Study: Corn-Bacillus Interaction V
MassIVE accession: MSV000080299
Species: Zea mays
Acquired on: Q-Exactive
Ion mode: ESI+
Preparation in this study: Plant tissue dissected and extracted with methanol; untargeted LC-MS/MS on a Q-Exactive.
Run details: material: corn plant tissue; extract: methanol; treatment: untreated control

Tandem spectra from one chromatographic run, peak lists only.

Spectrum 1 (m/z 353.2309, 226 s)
m/z,Intensität
124.088,740
147.045,401
148.088,388
163.039,1576
218.871,261
230.140,4394
231.146,409
249.163,408
253.114,226
258.866,214
296.805,244
308.873,304
308.906,1345
353.230,9999

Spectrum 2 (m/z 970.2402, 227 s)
m/z,Intensität
287.060,3676
299.055,7167
311.055,1703
313.034,4531
315.055,2442
327.051,2347
329.065,4021
339.050,9999
340.059,1449
367.087,1532
394.092,5019
395.088,3042
413.087,3520
414.099,1341

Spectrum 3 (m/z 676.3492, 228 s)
m/z,Intensität
170.100,3764
231.047,1438
272.119,2883
273.130,1011
277.221,1196
334.226,985
351.256,488
426.276,1371
511.285,1857
529.294,9999
530.297,4433
531.305,807
601.326,998
640.335,477

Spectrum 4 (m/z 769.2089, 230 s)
m/z,Intensität
194.045,9999
195.006,2427
299.055,6957
311.059,1913
314.072,2541
315.055,4689
327.050,3222
329.065,5014
368.077,4382
369.086,1865
394.099,2264
395.083,2602
396.073,3503
413.087,4689

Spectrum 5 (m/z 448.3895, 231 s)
m/z,Intensität
85.029,189
119.087,479
135.081,382
136.064,840
287.054,1925
288.061,272
296.291,142
299.060,712
344.357,148
361.114,161
379.125,220
380.092,156
395.082,245
448.388,9999

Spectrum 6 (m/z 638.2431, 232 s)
m/z,Intensität
201.018,1290
219.032,916
255.032,1280
268.064,1079
294.039,1770
312.049,8217
330.060,1965
331.159,1472
346.044,1099
349.169,2405
365.146,1279
383.154,1975
509.201,1651
638.242,9999

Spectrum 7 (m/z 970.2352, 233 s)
m/z,Intensität
287.056,3054
299.055,6318
300.064,1969
313.038,2058
327.056,2666
329.066,3549
339.050,7836
340.059,2265
395.076,3200
410.087,9999
411.091,8178
412.102,2671
413.088,4318
414.099,2378

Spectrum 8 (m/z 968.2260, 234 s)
m/z,Intensität
299.055,1384
311.054,962
313.039,878
327.055,804
339.055,1256
368.078,699
395.077,1131
410.087,9999
411.090,2242
413.087,1855
466.113,817
476.099,894
744.137,1196
786.145,709

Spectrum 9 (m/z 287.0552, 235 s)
m/z,Intensität
81.071,128
83.086,99
84.961,289
90.977,2243
124.088,198
165.114,429
175.018,275
220.935,1053
222.903,317
240.910,641
287.055,9999

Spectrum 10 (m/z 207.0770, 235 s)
m/z,Intensität
84.960,8769
102.970,1909
120.981,701
125.986,1666
143.997,4221
162.008,456
166.050,9999
167.053,1020

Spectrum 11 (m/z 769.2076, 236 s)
m/z,Intensität
194.045,9999
195.005,2497
287.058,1445
299.059,5795
314.072,2917
315.048,3779
327.056,2116
329.066,3681
339.056,1680
368.078,3471
394.100,2275
395.082,2350
396.080,3510
413.085,5839

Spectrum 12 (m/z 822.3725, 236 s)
m/z,Intensität
97.029,2502
130.051,2683
208.061,9999
238.071,8070
256.085,1950
274.096,3313
299.059,2666
327.055,1743
339.056,2580
395.084,2106
410.087,5507
413.096,2605
513.264,4733
514.274,1932

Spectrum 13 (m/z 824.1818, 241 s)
m/z,Intensität
287.060,938
299.055,3493
311.055,1272
313.039,889
315.055,947
327.051,1444
329.066,1671
339.051,9999
340.054,2119
367.088,729
394.099,802
395.085,1538
413.087,2237
414.099,863

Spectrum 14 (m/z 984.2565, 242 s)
m/z,Intensität
287.058,1249
299.055,2863
313.074,1238
315.055,1548
327.055,1576
329.067,2182
339.055,1379
339.091,724
353.027,853
353.066,9999
354.075,2149
395.084,1418
408.115,1094
413.086,3408

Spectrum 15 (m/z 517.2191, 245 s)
m/z,Intensität
299.062,961
305.106,417
349.205,1047
405.225,9999
406.229,2815
517.226,1636

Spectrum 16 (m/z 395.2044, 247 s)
m/z,Intensität
79.055,128
158.155,193
203.232,88
209.117,128
283.873,106
367.086,132
379.092,142
395.210,9999

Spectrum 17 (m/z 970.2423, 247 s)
m/z,Intensität
287.054,3462
299.055,9467
311.054,3274
315.049,3930
327.051,3198
329.065,9999
339.050,8027
394.092,3078
413.088,2905
450.119,3940
462.118,7470
463.121,2575
690.126,3925
744.136,4189

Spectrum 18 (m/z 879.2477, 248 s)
m/z,Intensität
109.029,1052
127.040,645
145.030,746
154.052,1820
169.052,1377
177.055,9999
192.068,752
210.080,3327
286.993,713
287.059,1976
299.060,1722
405.131,1167
419.152,2390
603.542,883

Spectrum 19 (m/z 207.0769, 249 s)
m/z,Intensität
84.960,9267
102.970,1992
120.981,791
125.986,1860
143.997,4814
149.060,437
162.008,527
166.050,9999
167.053,1108

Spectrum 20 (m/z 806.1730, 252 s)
m/z,Intensität
287.055,2722
299.054,8686
311.060,3156
315.050,3894
327.050,4006
329.065,9999
339.056,2448
450.118,4882
462.118,9535
463.122,2438
690.126,3901
691.127,1922
744.137,4228
745.136,2038

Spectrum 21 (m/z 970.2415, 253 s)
m/z,Intensität
287.059,4531
299.059,9735
311.059,2658
313.034,5234
315.055,3008
327.054,2900
329.065,9301
330.075,2413
339.050,9999
367.087,1377
394.092,6337
395.086,3474
413.087,4814
462.127,2639

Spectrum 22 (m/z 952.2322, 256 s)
m/z,Intensität
287.054,3313
299.054,9145
311.060,3164
315.049,5288
327.050,4043
329.066,9994
339.051,3767
450.119,5429
462.118,9999
463.123,2881
690.123,4174
691.129,2544
744.138,4685
745.138,3098

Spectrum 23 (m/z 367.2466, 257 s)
m/z,Intensität
81.071,100
90.977,78
95.086,76
107.086,92
109.102,86
119.087,92
124.077,373
133.103,104
281.198,1034
282.206,73
293.212,79
350.270,1693
351.277,157
367.246,9999

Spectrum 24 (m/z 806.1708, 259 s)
m/z,Intensität
287.054,2741
299.055,8852
311.054,3154
315.050,3689
327.049,2761
329.065,9999
339.049,2612
450.118,4018
462.118,7211
463.123,3122
690.127,2881
691.139,2044
744.133,4162
745.154,2217

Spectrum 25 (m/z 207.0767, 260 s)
m/z,Intensität
84.960,9101
102.970,1758
120.981,694
125.986,1827
143.997,3999
149.060,452
162.007,442
166.050,9999
167.053,1144

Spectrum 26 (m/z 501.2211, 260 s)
m/z,Intensität
85.029,705
124.113,1230
125.097,407
134.983,2217
293.214,558
329.072,428
389.230,9999
390.232,4162
407.246,774
501.222,4809

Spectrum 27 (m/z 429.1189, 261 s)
m/z,Intensität
81.034,417
119.086,3171
133.065,9999
134.070,1236
135.082,517
208.135,558
272.225,1032
297.079,616
299.059,559
307.065,1369
323.058,632
379.082,5922
380.091,1671
383.214,530

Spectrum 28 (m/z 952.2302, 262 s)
m/z,Intensität
287.059,3076
299.054,8700
311.059,3154
315.049,6078
327.056,3547
329.066,9999
339.054,2385
394.099,4016
450.118,4067
462.119,9633
463.128,2549
690.123,5004
744.138,5268
745.152,2654

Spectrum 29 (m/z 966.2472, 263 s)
m/z,Intensität
301.075,1915
311.059,1932
313.070,7904
329.072,3210
339.056,1825
341.065,3174
343.081,9999
344.092,2226
450.119,3200
462.119,7084
704.140,3913
705.157,1931
758.151,4057
759.168,2226

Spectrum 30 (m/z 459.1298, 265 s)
m/z,Intensität
105.071,1229
133.102,568
136.063,449
151.113,567
159.119,410
327.091,657
337.075,1672
353.070,630
409.092,9999
410.095,2695
427.107,1034
440.308,461
441.314,437

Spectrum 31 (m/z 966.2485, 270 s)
m/z,Intensität
299.060,4514
313.070,6225
325.076,2500
327.055,2424
329.065,9999
343.081,8202
450.117,3242
462.119,5468
464.143,2644
476.135,5634
704.141,6425
705.154,2231
758.151,5395
759.171,2668

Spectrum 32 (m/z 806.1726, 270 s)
m/z,Intensität
287.059,3459
299.054,9545
311.059,4951
315.050,4426
327.056,3437
329.065,9896
330.076,2536
339.055,3962
450.118,4655
462.118,9999
463.132,3554
690.125,5502
744.131,4863
745.151,3081

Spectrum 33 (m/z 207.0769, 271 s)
m/z,Intensität
84.960,9999
102.970,1941
120.981,764
125.986,1797
143.997,4365
149.060,427
162.007,447
166.050,9481
167.053,1045

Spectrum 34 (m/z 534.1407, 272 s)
m/z,Intensität
178.051,644
184.076,3337
204.069,899
206.048,2407
230.081,1608
287.055,9999
288.063,1210
299.057,1463
313.070,2162
315.053,650
327.055,1129
498.126,712

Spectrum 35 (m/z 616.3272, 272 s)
m/z,Intensität
116.018,738
162.023,597
231.047,908
256.136,1406
340.236,612
358.163,765
366.246,1384
409.258,575
469.213,428
469.273,9999
470.277,3037
471.286,608
541.304,653

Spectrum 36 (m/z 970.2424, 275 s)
m/z,Intensität
287.060,1460
299.055,4379
300.064,1025
311.059,1108
313.038,969
313.075,1329
315.054,1294
327.056,1330
329.065,3178
339.050,9999
340.053,1968
355.088,1072
395.085,2082
413.086,3447

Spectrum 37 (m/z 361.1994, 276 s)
m/z,Intensität
80.077,238
81.071,287
90.978,1628
113.001,340
123.117,325
149.025,567
158.966,592
169.028,1750
186.971,303
275.165,457
295.334,298
345.211,335
361.199,9999

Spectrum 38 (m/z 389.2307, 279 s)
m/z,Intensität
149.023,9999
167.034,1142
193.125,967
229.078,713
247.089,449
349.170,1582
389.230,5810

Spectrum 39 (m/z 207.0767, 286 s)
m/z,Intensität
84.960,7524
102.970,1618
120.981,596
125.986,1328
143.997,3508
149.060,409
166.050,9999
167.053,1105

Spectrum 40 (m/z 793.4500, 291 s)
m/z,Intensität
379.246,1720
437.194,9999
438.197,2856

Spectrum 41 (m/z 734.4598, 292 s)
m/z,Intensität
379.246,1822
437.139,407
437.194,9999
438.197,2900

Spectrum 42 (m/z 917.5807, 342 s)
m/z,Intensität
479.247,788
551.266,9999
552.271,5629
553.278,1213
579.260,1188
606.261,601
607.254,832
621.272,2025
622.275,1267
638.274,793
639.282,3847
640.282,1562
830.585,539
917.576,1701

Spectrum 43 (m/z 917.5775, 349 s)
m/z,Intensität
479.242,640
493.262,532
503.244,553
551.266,9999
552.270,5991
553.275,1377
579.261,980
607.257,563
621.271,3020
622.274,1387
638.270,663
639.282,4445
640.285,1894
917.577,1728

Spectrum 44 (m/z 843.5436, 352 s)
m/z,Intensität
463.211,3537
464.216,1941
490.239,2226
491.219,1737
492.223,2242
501.229,2873
502.233,1615
503.257,2788
537.249,2866
538.253,1352
564.236,6708
565.244,9999
566.250,3205
843.536,1521

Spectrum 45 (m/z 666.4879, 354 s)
m/z,Intensität
328.081,1980
384.144,3174
385.148,2927
440.207,4411
441.210,5351
442.213,1291
496.269,6215
497.273,9999
498.276,3005
552.333,2225
553.335,5576
554.339,1964
609.397,3808
610.402,1743

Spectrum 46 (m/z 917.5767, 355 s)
m/z,Intensität
458.211,787
551.266,9999
552.270,6279
553.275,1391
561.250,883
579.262,1361
580.262,754
607.253,755
621.272,4775
622.277,2192
638.272,1326
639.282,5180
640.286,2230
917.580,2093

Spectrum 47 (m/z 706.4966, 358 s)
m/z,Intensität
327.078,1399
383.141,3659
384.144,707
439.203,6264
440.207,1483
495.266,9999
496.269,2822
551.329,5082
552.332,1577
576.507,896
607.391,5698
608.395,2154
663.454,3908
664.457,1415

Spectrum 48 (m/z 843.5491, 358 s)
m/z,Intensität
463.222,2148
490.237,1387
491.219,1597
492.213,1644
501.240,599
503.248,1929
504.252,807
519.248,662
537.250,1827
538.264,703
564.237,5888
565.244,9999
566.248,3152
843.543,1935

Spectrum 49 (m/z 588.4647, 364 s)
m/z,Intensität
81.071,515
93.070,436
95.086,578
123.082,469
139.076,970
167.072,1072
185.081,958
195.065,893
213.076,9999
214.080,1085
269.138,1533
275.200,1959
293.216,649

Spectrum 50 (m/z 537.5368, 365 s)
m/z,Intensität
281.295,2729
282.249,602
282.284,9999
283.282,2102
299.305,1689
300.308,456
537.539,491

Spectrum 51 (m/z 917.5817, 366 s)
m/z,Intensität
458.213,1791
503.244,4016
551.266,5698
552.271,4511
565.245,3982
579.259,5522
580.262,2395
607.259,1675
621.272,9467
622.275,4201
638.273,1815
639.281,9999
640.284,4738
917.574,3708

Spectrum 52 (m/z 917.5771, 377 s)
m/z,Intensität
465.230,2668
503.244,8319
504.247,2990
521.256,2401
552.274,2517
565.245,7323
566.249,3178
579.261,7675
580.265,4206
607.258,1832
639.282,9999
640.285,4677
641.281,1246
917.578,4890

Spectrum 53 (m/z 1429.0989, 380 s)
m/z,Intensität
94.066,403
245.227,471
250.253,737
262.253,9999
263.256,2727
272.259,498
280.263,740
516.478,2232
517.480,1201
518.490,672
534.488,2104
535.491,861
696.541,1429
697.545,949

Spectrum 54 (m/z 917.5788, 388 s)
m/z,Intensität
465.228,2693
480.251,1271
503.244,7763
504.248,2837
521.255,2600
552.273,2868
565.245,7831
566.248,2829
579.261,8983
580.265,4973
607.256,2054
639.282,9999
640.285,4253
917.579,4746

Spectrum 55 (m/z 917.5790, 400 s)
m/z,Intensität
465.229,3059
503.244,9999
504.248,3523
521.255,3359
552.273,3501
565.245,6908
566.248,3091
579.260,7621
580.265,4243
607.255,4152
639.282,7211
640.284,3093
885.552,3755
917.577,3225

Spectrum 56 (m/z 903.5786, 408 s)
m/z,Intensität
503.244,5786
504.249,2544
521.256,2357
537.250,6611
538.257,9281
539.258,2644
547.234,1892
565.259,5864
566.248,2427
607.253,2802
625.265,9999
626.270,4055
885.556,2756
903.571,6196

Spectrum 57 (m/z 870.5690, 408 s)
m/z,Intensität
459.217,1050
460.224,864
461.232,752
533.255,9999
534.258,2003
592.268,3276
593.276,9838
594.279,2127

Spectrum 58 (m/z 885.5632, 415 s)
m/z,Intensität
475.217,594
501.236,401
502.243,430
503.254,597
510.391,426
531.246,432
547.234,9735
548.251,4189
549.261,2134
591.272,1805
606.258,1620
607.255,9999
608.260,4343
609.284,2008

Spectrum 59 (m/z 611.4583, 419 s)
m/z,Intensität
89.060,105
111.926,83
214.867,88
281.299,113
282.284,564
299.310,91
309.329,262
310.316,402
327.337,84
331.224,1310
332.229,211
565.572,108
566.577,139
611.465,9999
